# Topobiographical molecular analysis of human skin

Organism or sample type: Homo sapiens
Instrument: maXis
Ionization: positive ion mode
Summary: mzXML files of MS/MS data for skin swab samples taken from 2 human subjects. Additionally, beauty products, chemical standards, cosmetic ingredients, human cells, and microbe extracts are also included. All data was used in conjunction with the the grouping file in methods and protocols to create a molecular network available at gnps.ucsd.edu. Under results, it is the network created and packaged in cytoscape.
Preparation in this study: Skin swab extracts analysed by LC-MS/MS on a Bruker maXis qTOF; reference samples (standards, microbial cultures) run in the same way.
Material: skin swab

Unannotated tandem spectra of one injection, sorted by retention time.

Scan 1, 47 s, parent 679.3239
m/z       Int.
221.0481  7.6
240.0197  6.4
257.0525  7.6
337.0462  6.1
337.1036  68.3
365.1339  100.0
366.1368  31.7
447.9794  6.7
480.5576  6.4
577.0532  7.6

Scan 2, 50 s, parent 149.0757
m/z       Int.
96.0426   10.8
105.0331  100.0
106.0355  10.8
113.0608  15.3
121.0283  11.9
121.0996  10.8
126.9701  10.8
133.0840  10.8
139.9808  13.6

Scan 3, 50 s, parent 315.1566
m/z       Int.
105.0327  33.2
149.0587  100.0
150.0633  12.5
151.0649  7.8
152.0506  4.1
247.0158  4.1
250.0592  4.1
298.1086  5.1
301.0887  4.7
313.2455  4.3

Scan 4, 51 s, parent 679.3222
m/z       Int.
164.9383  3.6
198.0105  4.1
247.1689  4.3
323.9625  4.9
337.1033  44.0
338.1057  17.9
365.1367  100.0
366.1378  27.5
367.1240  5.5
607.5046  3.8

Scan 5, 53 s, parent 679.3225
m/z       Int.
163.0720  3.5
316.1234  4.3
337.1028  52.2
338.1022  8.4
361.3854  3.7
365.1356  100.0
366.1393  26.9
404.0482  3.8
466.9437  3.7
566.4091  4.1

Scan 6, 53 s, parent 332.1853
m/z       Int.
104.1141  2.6
105.0322  30.8
112.9904  2.7
141.1192  2.6
149.0591  100.0
150.0614  17.5
151.0620  2.7
169.0527  2.9
179.1823  2.9
245.0635  2.7

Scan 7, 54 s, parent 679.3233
m/z       Int.
164.0816  4.5
337.1051  69.3
338.1066  18.7
340.1267  5.1
364.7535  4.7
364.8940  4.5
365.1363  100.0
366.1389  30.0
367.1468  5.8
466.0681  4.5

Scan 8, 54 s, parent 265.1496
m/z       Int.
116.0149  12.4
144.0128  23.5
145.0712  18.8
162.0217  100.0
162.0937  7.9
189.1266  8.8
209.1153  8.5
219.0517  8.5
248.0940  51.8
249.0967  10.6

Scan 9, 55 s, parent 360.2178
m/z       Int.
105.0332  36.6
107.0437  3.4
113.9946  3.5
116.0694  3.4
141.0926  3.9
163.0755  100.0
164.0771  15.6
303.0656  3.4
358.1900  3.4
358.2482  3.6

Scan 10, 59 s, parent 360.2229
m/z       Int.
96.0524   3.4
105.0332  28.5
106.0341  3.7
112.9905  3.7
163.0746  100.0
164.0789  15.8
180.9886  3.7
217.0961  3.6
229.0110  3.9
336.0214  3.4

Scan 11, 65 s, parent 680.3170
m/z       Int.
160.9842  6.1
225.9733  5.4
277.0730  5.0
327.8712  5.0
337.1033  64.1
338.1094  13.9
365.1364  100.0
366.1397  42.2
367.1459  6.9
369.1233  6.7

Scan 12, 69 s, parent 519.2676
m/z       Int.
118.0645  12.1
142.0634  8.1
144.0776  11.1
146.0587  64.2
147.0638  13.0
188.0709  87.0
189.0721  21.2
205.0975  100.0
206.1020  9.8
311.1522  8.8

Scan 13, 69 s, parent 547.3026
m/z       Int.
118.0643  17.3
146.0601  57.9
159.1016  16.3
170.0565  10.8
188.0721  56.2
205.0967  100.0
206.0988  34.0
337.1045  73.9
338.1055  22.5
365.1355  17.0

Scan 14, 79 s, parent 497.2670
m/z       Int.
105.0351  7.7
143.1007  5.2
156.9957  5.6
183.0980  5.4
335.1508  6.1
337.0461  5.4
337.1053  100.0
338.1099  32.4
339.1006  7.0
365.1376  13.5

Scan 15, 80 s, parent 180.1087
m/z       Int.
119.0492  27.2
125.0909  25.0
141.9569  71.7
143.1042  100.0
144.1132  23.9
153.0623  28.3
159.0928  25.0
165.0916  45.7
171.0853  42.4
178.0610  31.5

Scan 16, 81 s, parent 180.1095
m/z       Int.
97.9714   13.0
119.0439  13.5
141.9581  17.7
143.1052  79.2
144.0631  13.5
144.1094  35.9
165.0851  24.0
171.0849  100.0
172.0780  13.5
178.0557  40.1

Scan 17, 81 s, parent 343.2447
m/z       Int.
105.0337  32.7
144.1085  2.9
163.0751  69.5
164.0802  8.0
171.0843  2.8
183.0988  100.0
184.1012  10.2
185.1051  5.8
234.0570  2.7
328.1845  3.0

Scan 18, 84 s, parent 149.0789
m/z       Int.
105.0333  100.0
106.0359  13.8
113.9710  19.3
118.0439  20.0
121.0282  15.2
123.0445  15.9
127.0327  19.3
127.0527  14.5
132.0013  13.8
147.0469  33.1

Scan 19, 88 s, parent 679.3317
m/z       Int.
293.0258  4.8
337.1030  56.5
337.1629  3.9
338.1050  21.3
353.0921  4.6
365.1352  100.0
366.1393  30.2
368.1422  4.1
487.9996  4.1
614.9117  4.6

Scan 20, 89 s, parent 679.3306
m/z       Int.
299.0566  3.6
327.1659  3.4
333.2498  3.4
337.1044  44.7
338.1074  15.2
339.1128  4.4
365.1355  100.0
366.1382  33.1
367.1379  7.1
501.0866  3.6

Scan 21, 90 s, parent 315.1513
m/z       Int.
105.0333  21.4
143.1149  3.8
149.0597  100.0
150.0630  11.2
157.0779  3.4
169.0593  3.3
190.9956  3.6
291.0348  3.4
313.0923  4.4
313.2245  3.4

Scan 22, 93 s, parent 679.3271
m/z       Int.
207.9893  4.2
243.0601  4.9
243.1128  4.7
337.1051  49.2
338.1093  12.1
365.1357  100.0
366.1405  22.1
367.1382  4.9
451.9012  4.9
524.0959  4.5

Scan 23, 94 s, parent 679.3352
m/z       Int.
163.0746  9.3
221.0275  5.5
318.9934  6.2
337.1056  55.1
338.1068  29.2
342.9412  6.0
365.1369  100.0
366.1395  49.8
367.1411  9.3
539.9214  6.2

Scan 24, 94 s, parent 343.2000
m/z       Int.
105.0329  30.6
106.0388  11.4
115.0519  4.5
123.0821  4.0
150.0177  4.2
163.0746  100.0
164.0798  16.8
165.0176  4.0
223.1311  4.2
257.1259  4.3

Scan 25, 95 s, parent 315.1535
m/z       Int.
105.0326  26.8
106.0332  2.9
122.0608  2.9
141.0938  3.1
149.0593  100.0
150.0610  13.5
182.0227  3.1
189.0390  2.8
213.0696  3.1
216.1189  2.9

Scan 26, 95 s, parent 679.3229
m/z       Int.
105.0332  4.1
253.9795  3.8
284.0264  3.7
337.1045  47.4
338.1115  10.8
365.1365  100.0
366.1407  42.1
367.1392  8.4
519.6047  3.8
592.1284  4.7

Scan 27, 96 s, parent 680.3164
m/z       Int.
105.0433  4.7
336.8347  4.3
337.1044  55.2
337.2033  4.3
338.1062  9.2
365.0930  4.7
365.1364  100.0
366.1408  20.5
367.1394  5.5
519.0834  4.3

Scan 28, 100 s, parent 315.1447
m/z       Int.
97.9812   4.9
105.0329  37.0
149.0590  100.0
150.0611  18.5
151.0665  5.3
159.0049  4.5
171.1544  6.0
183.1319  4.5
220.1797  4.7
313.1292  5.1

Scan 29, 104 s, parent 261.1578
m/z       Int.
91.0529   84.0
97.0232   88.0
114.0623  100.0
160.0576  96.0
166.9796  96.0
177.0357  96.0
190.1009  84.0
218.0755  84.0
243.1127  100.0
245.0665  84.0

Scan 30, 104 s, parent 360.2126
m/z       Int.
105.0340  34.9
139.0766  4.4
163.0440  5.8
163.0754  100.0
164.0775  17.5
181.0527  5.0
219.0631  5.2
227.1582  4.8
237.9511  5.2
279.1019  4.6

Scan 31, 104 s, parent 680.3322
m/z       Int.
268.9557  3.8
305.9899  4.0
337.1036  40.3
338.1085  8.1
339.1060  7.0
365.1358  100.0
366.1389  33.7
367.1360  5.0
395.0786  4.3
533.1512  4.4

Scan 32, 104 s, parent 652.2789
m/z       Int.
256.1064  4.3
337.1035  100.0
337.1957  3.2
337.9336  3.2
338.1067  27.5
339.1061  10.1
424.0971  3.3
448.6948  3.2
456.1035  3.2
535.9645  3.8

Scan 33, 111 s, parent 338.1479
m/z       Int.
167.9702  63.9
181.0822  100.0
183.1013  63.9
205.0950  88.9
214.0223  66.7
215.1115  69.4
255.0703  66.7
256.1415  66.7
290.7229  72.2
303.1344  75.0

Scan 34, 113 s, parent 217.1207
m/z       Int.
105.0330  9.8
130.0637  6.8
143.0682  6.8
144.0806  100.0
145.0827  22.1
161.0648  5.3
167.1055  6.0
171.0921  7.0
200.0721  5.5
215.0928  6.0

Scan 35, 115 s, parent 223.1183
m/z       Int.
135.0754  84.6
143.1078  66.7
147.9864  66.7
153.0697  69.2
179.9816  66.7
199.0611  66.7
201.0915  76.9
203.0312  100.0
205.0788  74.4
221.0747  82.1

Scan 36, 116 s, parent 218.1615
m/z       Int.
97.0674   8.5
99.0444   13.5
105.0345  8.8
127.0722  7.9
160.0723  8.5
165.0916  19.7
166.0868  9.4
167.1047  9.4
183.1006  100.0
184.1066  13.8

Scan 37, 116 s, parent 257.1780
m/z       Int.
111.0805  100.0
112.0819  8.7
128.1078  14.3
129.0656  36.6
130.0499  99.6
147.0766  86.1
148.0791  9.2
211.1467  11.0
239.1392  8.8
240.1206  11.9

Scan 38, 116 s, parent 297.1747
m/z       Int.
123.0568  14.8
152.0318  15.6
169.0584  51.4
195.0355  16.1
211.0686  33.3
252.1157  22.7
262.1003  20.2
279.1303  100.0
280.1148  49.2
281.1197  26.5

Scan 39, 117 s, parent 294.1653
m/z       Int.
124.0061  6.9
185.0229  7.2
203.0331  6.6
221.0842  19.1
251.1081  8.1
269.1200  10.1
276.1225  100.0
279.1372  7.1
285.1288  30.2
287.1262  6.8

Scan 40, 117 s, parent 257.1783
m/z       Int.
101.0701  7.7
111.0802  98.4
112.0834  8.8
128.1066  32.4
129.0652  42.7
130.0496  100.0
145.0590  5.4
147.0764  99.8
211.1438  8.0
240.1219  8.8

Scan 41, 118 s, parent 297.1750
m/z       Int.
152.0303  25.5
169.0576  39.8
169.0830  19.6
194.0443  23.2
195.0360  19.3
211.0680  37.2
262.1041  24.1
279.1312  93.0
280.1178  100.0
281.1186  30.0

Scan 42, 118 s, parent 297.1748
m/z       Int.
123.0510  12.3
151.0477  13.1
169.0583  46.0
194.0412  11.6
195.0366  11.2
211.0680  18.3
252.1191  11.1
263.1121  8.8
279.1320  100.0
280.1169  53.5

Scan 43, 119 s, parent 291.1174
m/z       Int.
123.0441  59.5
139.0388  100.0
140.0432  9.4
147.0452  12.8
165.0561  18.8
166.0569  7.4
207.0639  21.5
221.0829  12.0
251.1044  7.3
276.1250  10.1

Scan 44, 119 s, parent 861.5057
m/z       Int.
183.0435  23.4
201.0536  13.6
203.0316  10.8
219.0667  11.6
225.0533  14.0
269.0793  12.4
329.1141  16.6
331.0879  7.6
587.2584  100.0
588.2644  30.2

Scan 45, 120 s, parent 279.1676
m/z       Int.
111.0791  6.4
113.0871  6.1
116.0158  18.4
144.0094  18.4
159.0824  13.6
162.0219  100.0
163.0239  7.2
164.0176  6.1
244.1072  5.4
262.1084  32.7

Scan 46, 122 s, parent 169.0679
m/z       Int.
97.9931   9.8
99.0489   13.0
101.0953  11.0
109.0276  31.5
109.0638  9.8
111.0078  39.0
111.0463  13.4
126.0294  39.4
137.0280  11.8
141.0547  100.0

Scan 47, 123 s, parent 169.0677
m/z       Int.
109.0286  14.7
109.0639  10.1
111.0068  21.4
125.0582  20.8
126.0322  14.2
141.0540  100.0
142.0576  14.7
151.0364  9.5
157.0505  6.7
167.1029  9.3

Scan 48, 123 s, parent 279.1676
m/z       Int.
116.0151  12.4
130.0498  14.7
144.0106  16.6
159.0831  8.9
162.0210  100.0
164.0206  10.7
225.1497  11.7
244.0990  8.9
262.1093  30.3
263.1132  9.1

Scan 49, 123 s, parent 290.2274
m/z       Int.
103.0578  20.0
123.0447  46.2
139.0384  36.2
144.1060  20.8
145.0509  100.0
151.0372  46.9
165.0521  26.2
207.0649  32.3
227.1253  33.1
272.1638  47.7

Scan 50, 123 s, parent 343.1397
m/z       Int.
105.0327  77.1
106.0371  12.3
163.0743  100.0
164.0792  21.5
181.0486  41.4
193.0501  16.3
195.1088  10.4
199.0583  10.1
205.0465  9.8
341.1585  10.9

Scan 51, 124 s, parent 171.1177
m/z       Int.
109.0287  20.0
111.0061  18.7
124.0124  11.1
125.0584  16.3
126.0298  26.9
141.0540  96.4
142.0548  14.8
151.0793  10.6
152.0422  7.5
169.0501  100.0

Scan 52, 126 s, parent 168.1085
m/z       Int.
111.0051  10.6
112.0464  7.8
117.0916  30.9
123.0436  6.5
125.0619  6.0
131.1069  26.3
139.0744  5.2
141.0565  5.9
149.1163  100.0
150.1211  9.8

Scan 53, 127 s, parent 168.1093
m/z       Int.
109.0614  9.1
112.0471  7.2
117.0895  21.0
123.0432  6.9
131.1079  23.9
132.0619  6.7
132.1115  17.5
147.0333  9.9
149.1168  100.0
150.1200  25.9

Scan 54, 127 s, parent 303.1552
m/z       Int.
94.0401   8.1
122.0360  17.8
137.0594  100.0
138.0613  10.2
150.0639  4.4
152.0616  8.4
169.0663  6.1
181.0640  4.8
241.0893  5.6
273.1125  13.7

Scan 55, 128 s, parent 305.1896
m/z       Int.
94.0408   6.2
122.0355  15.7
137.0592  100.0
138.0625  29.1
139.0646  3.9
153.0683  5.3
168.0887  4.4
181.0622  4.7
285.1232  5.8
303.0859  4.3

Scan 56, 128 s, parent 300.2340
m/z       Int.
94.0406   10.6
122.0359  13.5
137.0603  100.0
153.0687  11.7
169.0602  9.8
177.1117  6.0
241.0867  7.8
257.2390  5.7
273.1115  7.4
283.1691  6.6

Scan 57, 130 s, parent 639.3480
m/z       Int.
97.1036   4.2
116.0166  7.0
162.0226  24.8
179.0475  70.3
181.0429  6.5
185.0853  5.4
293.1528  100.0
294.1568  14.4
295.1494  13.7
297.1324  8.6

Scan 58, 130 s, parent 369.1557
m/z       Int.
110.9771  75.9
125.0664  39.7
162.0227  37.9
171.0977  70.7
185.0773  37.9
239.1213  43.1
278.1034  44.8
345.1465  50.0
349.3739  43.1
367.1394  100.0

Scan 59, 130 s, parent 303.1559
m/z       Int.
94.0426   13.9
122.0345  17.4
137.0592  100.0
138.0638  10.7
141.0745  8.6
153.0698  13.7
163.0747  8.6
181.0670  8.0
273.1102  12.0
285.1159  8.8

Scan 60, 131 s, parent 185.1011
m/z       Int.
95.0118   5.9
110.0358  5.6
111.0452  6.3
125.0594  32.8
139.0407  4.8
141.0907  6.1
153.0543  100.0
154.0613  44.7
155.0674  8.4
170.0559  9.2

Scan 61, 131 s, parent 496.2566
m/z       Int.
125.0585  15.8
153.0545  12.4
154.0636  9.5
170.0574  10.2
185.0807  100.0
186.0847  6.3
251.0918  7.1
281.0983  7.3
317.1205  7.3
347.1302  10.3

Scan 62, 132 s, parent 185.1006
m/z       Int.
110.0355  10.7
111.0463  12.9
123.0445  9.3
123.0785  16.6
125.0597  35.1
139.0391  19.3
153.0544  100.0
154.0621  38.0
155.0626  9.8
170.0591  17.6

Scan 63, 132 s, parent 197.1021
m/z       Int.
107.0518  5.3
108.0195  16.5
125.0585  34.2
151.0382  100.0
151.0756  6.3
152.0432  7.2
153.0452  7.0
163.0720  8.0
179.0700  41.8
181.0829  25.3

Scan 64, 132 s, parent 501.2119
m/z       Int.
88.9406   70.6
146.0482  67.6
185.0816  79.4
337.1083  100.0
345.1205  70.6
348.1076  73.5
411.1490  73.5
416.1144  76.5
453.3015  73.5
499.6637  76.5

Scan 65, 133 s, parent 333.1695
m/z       Int.
105.0331  17.8
122.0358  18.1
123.0436  28.9
137.0592  98.0
149.0592  48.7
167.0697  100.0
168.0725  24.9
271.0968  14.4
283.0935  9.7
303.1231  10.0

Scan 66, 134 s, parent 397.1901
m/z       Int.
110.9792  49.1
124.9930  47.3
167.0682  100.0
187.0371  45.4
196.1350  49.1
210.0782  43.6
211.0825  47.3
234.0916  43.6
290.0894  49.1
379.1819  43.6

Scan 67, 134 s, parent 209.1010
m/z       Int.
105.0330  92.7
125.0574  40.6
139.0767  36.4
147.1121  41.7
149.0622  100.0
153.0278  27.1
178.0641  35.4
181.0866  38.5
192.1032  59.4
207.0638  26.0

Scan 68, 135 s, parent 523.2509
m/z       Int.
187.0921  7.1
209.0768  13.9
249.1012  7.3
334.1652  8.4
337.1031  100.0
337.1739  10.8
338.1057  24.9
361.1285  6.8
423.6511  7.1
435.2242  7.1

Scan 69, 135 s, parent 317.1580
m/z       Int.
149.0591  33.1
167.0696  17.7
185.0816  20.2
194.0570  50.7
197.0811  63.5
209.0813  100.0
227.0918  40.9
251.0920  25.3
263.0918  53.6
281.1026  38.4

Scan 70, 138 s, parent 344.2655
m/z       Int.
105.0341  48.1
133.0863  72.0
163.0754  100.0
164.0793  28.0
177.1105  23.0
221.1382  14.1
239.1481  12.0
283.1735  11.6
327.2007  92.5
328.2081  22.6

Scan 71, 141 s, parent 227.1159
m/z       Int.
123.0090  18.2
123.0466  19.0
140.0438  40.7
149.0583  24.0
153.0883  19.0
155.0692  88.4
169.1212  20.9
181.0481  100.0
209.0795  64.4
211.1354  26.4

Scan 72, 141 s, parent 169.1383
m/z       Int.
109.0652  8.0
111.0419  6.2
112.0751  6.0
113.9668  5.3
121.0545  5.6
123.0791  5.3
128.1075  7.3
147.0686  5.8
152.1058  100.0
153.1088  8.0

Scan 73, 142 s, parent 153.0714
m/z       Int.
93.0327   15.3
107.0841  8.3
109.0654  8.3
110.0360  25.4
110.0928  12.1
120.0329  9.1
125.0597  100.0
126.0657  19.2
137.0592  10.9
140.0443  8.3

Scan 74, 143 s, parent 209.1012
m/z       Int.
121.1018  56.3
123.0768  53.5
124.0832  36.6
149.0584  100.0
149.0975  88.7
150.0687  45.1
151.1472  40.8
167.0669  39.4
207.1005  46.5
207.1396  54.9

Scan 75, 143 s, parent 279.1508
m/z       Int.
93.0769   40.5
120.0804  100.0
138.0632  39.2
162.0782  38.0
167.0669  58.2
172.0817  31.6
184.1601  35.4
189.1317  32.9
241.0179  41.8
243.0197  34.2

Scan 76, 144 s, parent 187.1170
m/z       Int.
95.0847   31.1
123.0799  100.0
124.0809  20.5
141.0905  15.9
142.0939  9.5
151.0759  37.3
152.0805  11.6
166.0560  13.8
167.1086  9.7
169.0871  8.1

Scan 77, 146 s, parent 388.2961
m/z       Int.
133.0855  34.9
177.1117  24.1
207.1388  11.0
209.1532  8.2
210.1522  8.2
221.1400  24.1
265.1629  8.0
283.1709  10.6
371.2281  100.0
372.2289  22.9

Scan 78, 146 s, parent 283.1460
m/z       Int.
101.0594  16.9
125.9996  16.9
139.1493  16.2
159.1178  26.4
184.0533  16.9
202.1360  18.2
249.1720  21.0
265.1400  100.0
268.0697  18.2
281.1353  25.7

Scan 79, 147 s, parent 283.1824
m/z       Int.
167.1056  29.6
191.1095  32.4
209.0632  27.8
209.1197  51.0
247.1283  28.7
249.1581  25.9
259.0773  25.9
265.1387  73.2
281.1001  55.6
281.1344  100.0

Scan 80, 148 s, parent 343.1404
m/z       Int.
105.0327  69.0
127.0365  8.6
155.0724  12.5
163.0746  100.0
164.0793  9.8
181.0492  38.1
182.0525  15.1
235.1349  8.4
237.1084  7.7
325.0878  16.3

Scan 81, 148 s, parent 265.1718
m/z       Int.
111.0441  76.3
115.0535  53.5
129.0702  69.3
153.0677  42.1
173.1328  45.6
187.1135  71.1
193.0864  96.5
211.1102  50.0
247.1345  57.9
249.1103  100.0

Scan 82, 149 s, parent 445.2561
m/z       Int.
119.0846  1.9
159.1156  1.7
193.0857  3.0
217.1213  3.0
235.1305  2.1
247.1323  17.6
248.1353  1.9
265.1444  100.0
266.1460  10.6
267.1477  2.0

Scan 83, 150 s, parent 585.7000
m/z       Int.
129.1027  55.6
275.1764  35.8
282.0758  35.8
323.1417  69.2
337.1048  100.0
365.1394  58.0
365.6839  45.7
458.2264  56.8
535.1866  40.7
578.0800  37.0

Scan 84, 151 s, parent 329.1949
m/z       Int.
105.0322  21.5
107.0480  81.8
145.0607  11.8
149.0599  100.0
149.0950  13.1
173.0585  17.5
185.0927  11.5
215.0700  21.5
233.0780  25.9
275.1297  12.1

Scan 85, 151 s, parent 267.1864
m/z       Int.
102.0973  41.9
117.0049  46.8
180.0535  50.0
193.1336  46.8
209.1137  74.2
224.1030  50.0
227.0546  54.8
231.1370  53.3
237.9970  43.5
265.1424  100.0

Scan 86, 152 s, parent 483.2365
m/z       Int.
137.0588  100.0
187.0674  30.8
193.0693  32.2
195.0836  19.6
250.0747  46.9
283.1530  39.2
309.1068  25.2
315.1202  60.1
316.1249  32.2
338.1126  21.0

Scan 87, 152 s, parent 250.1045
m/z       Int.
98.9775   52.8
109.0646  45.3
148.0418  47.1
158.9973  50.9
191.0037  49.1
193.0634  100.0
193.1281  62.3
219.0159  71.7
235.0932  52.8
237.1175  47.1

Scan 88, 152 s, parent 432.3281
m/z       Int.
133.0871  28.5
175.0941  7.7
177.1118  23.1
221.1387  7.1
265.1630  9.3
283.1680  8.7
303.0856  7.5
327.2014  6.6
415.2526  100.0
416.2526  17.6

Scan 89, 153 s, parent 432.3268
m/z       Int.
133.0857  42.0
177.1124  33.5
221.1380  17.2
233.0726  7.4
371.1157  8.0
397.2406  10.0
415.2547  100.0
416.2596  28.9
429.2047  8.9
430.2068  8.3

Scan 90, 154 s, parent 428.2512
m/z       Int.
104.1069  51.2
111.0105  22.0
125.0005  44.1
184.0728  100.0
185.0716  30.7
225.1103  27.6
258.1058  22.0
410.1928  37.8
411.2043  37.8
415.2487  33.1

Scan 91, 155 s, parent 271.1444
m/z       Int.
125.1330  59.1
131.0346  56.8
140.0467  56.8
199.0583  59.1
202.1077  59.1
209.1609  75.0
213.0926  100.0
223.0390  70.5
264.1744  59.1
269.1369  100.0

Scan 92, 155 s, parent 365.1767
m/z       Int.
95.0496   13.2
149.0598  25.0
153.9984  12.7
155.0702  16.8
234.1239  100.0
235.1272  25.9
243.0948  17.3
260.7569  13.2
342.1609  14.5
363.1993  16.8

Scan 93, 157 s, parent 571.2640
m/z       Int.
181.0491  100.0
182.0534  11.9
199.0606  7.8
241.0719  10.7
253.1077  7.6
319.1175  8.5
325.0914  9.4
337.1236  11.3
343.1022  29.9
344.1046  7.7

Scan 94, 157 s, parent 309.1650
m/z       Int.
119.0851  32.9
137.0931  29.3
169.1213  32.9
209.1177  29.3
234.0866  100.0
246.0261  30.5
266.1070  59.8
291.1196  39.0
291.1467  30.5
307.1164  42.7

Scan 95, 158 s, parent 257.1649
m/z       Int.
105.0677  52.0
112.0835  72.0
125.0952  54.0
130.0526  100.0
133.0886  52.0
163.0732  64.0
181.1197  58.0
184.1536  56.0
223.0938  64.0
239.1351  56.0

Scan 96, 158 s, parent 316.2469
m/z       Int.
105.0332  21.0
149.0591  100.0
150.0607  8.7
155.1033  5.6
173.1169  6.1
229.1072  6.5
257.1389  7.4
283.1442  5.3
297.1817  7.5
300.0821  6.1

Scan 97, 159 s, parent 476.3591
m/z       Int.
133.0858  19.7
175.0949  7.1
177.1123  12.6
221.1394  9.7
267.1568  16.7
327.1976  8.6
353.2192  7.4
459.2810  100.0
460.2795  19.0
461.2834  6.9

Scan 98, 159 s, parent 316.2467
m/z       Int.
105.0335  18.8
149.0592  100.0
150.0622  14.9
155.1074  8.1
157.1352  7.9
173.1144  7.8
230.1147  7.0
257.1406  10.5
297.1821  8.8
301.1505  8.7

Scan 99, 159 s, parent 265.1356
m/z       Int.
115.0541  33.5
128.0627  11.9
144.0559  13.6
173.0591  36.2
174.0645  11.9
190.0621  12.8
205.0857  33.7
207.0998  39.7
231.1391  10.1
249.1117  100.0

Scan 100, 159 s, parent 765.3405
m/z       Int.
118.0654  63.4
229.0951  61.0
249.1077  82.9
425.2074  73.2
450.2375  78.1
477.1769  65.9
514.1348  73.2
575.2490  65.9
601.2274  63.4
682.2419  100.0

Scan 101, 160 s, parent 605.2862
m/z       Int.
98.9742   44.8
249.1082  54.1
265.1425  47.9
267.1205  72.9
337.0996  55.2
365.1367  77.1
519.1871  53.1
602.2148  100.0
602.7150  59.4
603.2199  69.8

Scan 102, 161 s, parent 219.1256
m/z       Int.
111.0422  22.5
129.0671  25.3
131.0857  23.4
141.0687  18.5
155.0702  46.3
173.0807  56.1
174.0676  24.8
189.0908  100.0
201.0905  45.2
217.1063  64.8

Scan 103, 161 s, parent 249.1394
m/z       Int.
115.0547  81.4
117.0710  33.1
128.0601  100.0
129.0729  34.5
131.0847  48.3
141.0681  64.1
161.0945  46.2
173.0591  35.9
187.0748  57.2
221.1191  40.0

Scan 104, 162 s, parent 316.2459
m/z       Int.
105.0347  39.6
149.0599  100.0
150.0611  19.8
155.0760  6.6
155.1045  12.4
211.0781  6.6
258.1446  9.4
265.1446  7.3
275.0974  6.6
279.1369  20.0

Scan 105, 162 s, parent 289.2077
m/z       Int.
125.0958  27.6
129.0650  24.8
130.0497  100.0
142.1219  10.1
147.0762  48.5
160.1332  22.2
225.1566  5.2
254.1382  31.3
255.1387  5.7
271.1644  15.8

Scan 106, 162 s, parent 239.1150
m/z       Int.
109.1125  35.7
110.1012  40.0
140.0725  38.6
160.0898  37.1
163.0736  68.6
189.0930  77.1
209.1514  57.1
219.0990  67.1
220.1011  58.6
237.1502  100.0

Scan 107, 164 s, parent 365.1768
m/z       Int.
124.1274  48.2
126.0643  48.2
137.0628  50.0
167.0665  75.0
199.0516  94.7
205.0635  42.9
240.1211  50.0
243.0971  100.0
309.9603  44.6
313.1066  51.8

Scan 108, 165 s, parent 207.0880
m/z       Int.
118.0402  7.7
119.0476  39.6
121.0270  6.0
123.0819  8.1
147.0438  48.5
148.0471  9.2
157.0426  7.7
175.0385  100.0
176.0441  10.7
192.0427  28.9

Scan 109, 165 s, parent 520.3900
m/z       Int.
177.1116  15.7
263.1180  14.6
265.1033  44.9
266.1079  10.6
267.1543  16.0
279.1304  100.0
280.1277  18.3
281.1361  20.5
503.3055  61.2
504.3213  16.8

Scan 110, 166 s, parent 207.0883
m/z       Int.
107.0481  6.6
118.0385  7.4
119.0485  39.8
121.0277  8.8
147.0434  45.4
157.0406  9.8
175.0384  100.0
176.0416  15.6
179.0679  8.0
192.0407  26.1

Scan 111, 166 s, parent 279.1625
m/z       Int.
111.0799  6.9
151.0462  29.3
152.0302  25.2
169.0579  100.0
170.0615  10.3
203.0336  9.1
204.1136  6.2
207.0654  6.7
262.1040  27.4
263.1078  7.5

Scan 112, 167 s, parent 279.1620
m/z       Int.
149.0943  16.2
152.0309  25.9
163.0718  12.7
169.0582  100.0
183.1049  15.4
195.0808  12.3
251.1479  15.4
259.1511  14.5
262.1053  19.7
277.1133  19.3

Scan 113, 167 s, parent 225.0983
m/z       Int.
107.0501  9.7
118.0398  10.6
119.0495  11.1
147.0423  14.8
151.1104  9.5
175.0389  66.4
176.0399  11.1
207.0654  100.0
208.0667  29.9
223.0956  8.0

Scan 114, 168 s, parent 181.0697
m/z       Int.
95.0125   24.1
97.0642   19.8
110.0356  26.7
123.0055  22.5
137.0271  17.1
138.0332  26.7
141.9565  23.0
153.0529  100.0
154.0584  24.6
171.0647  40.6

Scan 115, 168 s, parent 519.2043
m/z       Int.
134.0328  30.6
140.0513  42.4
181.0468  100.0
199.0613  29.4
251.0503  29.4
361.1055  29.4
377.1768  35.3
432.1185  31.8
465.2795  29.4
517.1335  38.8

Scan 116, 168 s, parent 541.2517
m/z       Int.
181.0501  100.0
183.0614  16.5
211.0929  14.5
283.1516  18.5
290.1049  15.5
307.1185  23.2
331.1570  24.6
337.1053  15.8
343.1046  32.0
505.1712  16.8

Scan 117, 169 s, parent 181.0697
m/z       Int.
95.0611   13.6
107.0846  21.4
108.0198  18.0
110.0364  23.3
153.0530  100.0
154.0578  18.0
161.0926  20.9
171.0629  44.6
179.0705  16.5
179.1038  16.0

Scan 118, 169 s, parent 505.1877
m/z       Int.
147.0831  100.0
165.9868  60.5
181.0501  79.1
184.0775  62.8
209.1552  93.1
243.1592  69.8
311.0149  67.5
351.9124  62.8
365.1292  83.7
502.1292  88.4
